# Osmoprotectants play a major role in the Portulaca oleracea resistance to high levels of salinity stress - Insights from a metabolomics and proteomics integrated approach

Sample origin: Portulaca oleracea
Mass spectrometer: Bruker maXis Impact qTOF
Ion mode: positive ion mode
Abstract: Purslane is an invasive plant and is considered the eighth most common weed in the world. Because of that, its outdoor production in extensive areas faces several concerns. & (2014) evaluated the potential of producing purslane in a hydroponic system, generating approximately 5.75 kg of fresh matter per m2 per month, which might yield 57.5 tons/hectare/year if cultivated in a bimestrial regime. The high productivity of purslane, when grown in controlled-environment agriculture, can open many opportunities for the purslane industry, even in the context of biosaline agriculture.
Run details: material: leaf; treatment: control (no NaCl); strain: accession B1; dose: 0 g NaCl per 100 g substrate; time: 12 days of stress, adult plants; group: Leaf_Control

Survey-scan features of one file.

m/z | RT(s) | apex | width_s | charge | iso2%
199.1 | 5 | 1.7e4 | 4 | - | -
368.4 | 5 | 1.4e4 | 2 | 1 | -
839.8 | 5 | 1.1e4 | 3 | - | -
839.3 | 5 | 9.0e3 | 2 | - | -
140.1 | 5 | 6.7e3 | 5 | - | -
325.2 | 5 | 3.6e3 | 2 | - | -
339.3 | 5 | 3.1e3 | 2 | - | -
500.9 | 5 | 3.0e3 | 3 | - | -
301.1 | 5 | 4.4e4 | 3 | 1 | -
413.3 | 5 | 2.8e4 | 2 | 1 | -
469.3 | 5 | 1.2e4 | 2 | 1 | -
284.3 | 5 | 9.8e3 | 2 | 1 | -
441.3 | 5 | 8.0e3 | 2 | 1 | 25
329.2 | 5 | 8.0e3 | 2 | 1 | -
550.6 | 5 | 7.5e3 | 2 | 1 | -
315.2 | 5 | 7.0e3 | 2 | 1 | -
353.3 | 5 | 6.9e3 | 2 | - | -
689.2 | 5 | 6.8e3 | 2 | 1 | -
360.3 | 5 | 6.7e3 | 2 | 1 | -
522.6 | 5 | 5.4e3 | 2 | 1 | -
704.9 | 5 | 5.2e3 | 4 | - | -
217.1 | 5 | 4.1e3 | 2 | - | -
261.1 | 5 | 4.0e3 | 2 | - | -
393.3 | 5 | 3.9e3 | 1 | - | -
178.1 | 5 | 3.9e3 | 3 | - | -
227.0 | 6 | 9.4e5 | 3 | 1 | 1
159.0 | 6 | 1.1e5 | 3 | - | -
566.9 | 6 | 1.1e5 | 3 | 1 | 4
634.9 | 6 | 8.6e4 | 3 | 1 | 5
838.8 | 6 | 8.3e4 | 3 | - | -
940.8 | 6 | 2.8e4 | 3 | 1 | 9
736.9 | 6 | 2.2e4 | 3 | 1 | 9
941.3 | 6 | 9.8e3 | 3 | - | -
771.4 | 6 | 7.4e3 | 3 | - | -
929.5 | 6 | 7.4e3 | 3 | - | -
929.8 | 6 | 3.8e3 | 3 | - | -
430.9 | 6 | 2.7e5 | 3 | 1 | 2
362.9 | 6 | 2.6e5 | 3 | 1 | 2
91.0 | 6 | 1.1e5 | 4 | 1 | -
702.9 | 6 | 1.0e5 | 3 | 1 | -
